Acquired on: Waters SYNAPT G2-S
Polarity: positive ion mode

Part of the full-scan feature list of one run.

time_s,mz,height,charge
449,285.204,8.8e2,-
450,817.399,1.6e3,1
450,337.236,1.2e3,-
450,833.369,6.7e2,-
451,439.357,1.0e3,1
451,104.009,9.3e2,-
452,268.264,3.6e3,-
452,674.502,5.5e2,-
455,307.188,1.8e3,-
456,435.199,1.3e3,-
457,329.317,2.1e3,-
457,229.086,9.7e2,-
459,175.134,7.0e3,-
459,103.076,6.8e3,-
459,359.241,3.0e3,-
459,375.215,1.7e3,-
459,110.009,3.9e2,-
460,346.312,1.8e3,1
460,131.004,4.8e2,-
460,335.169,3.6e2,-
461,337.274,1.1e3,-
461,347.183,4.6e2,-
461,236.169,3.7e2,-
462,350.255,3.5e3,1
463,306.279,2.4e3,1
463,277.217,1.1e3,1
464,732.547,7.1e2,-
464,320.256,5.6e2,-
466,293.212,6.7e2,-
466,339.253,4.9e2,-
466,358.174,3.7e2,-
467,823.315,3.7e3,1
467,454.330,1.8e3,-
467,228.269,5.5e2,-
468,337.274,3.3e3,-
468,579.293,3.2e3,-
468,619.286,1.8e3,-
468,561.282,1.6e3,-
470,374.327,2.1e3,-
470,275.201,6.7e2,-
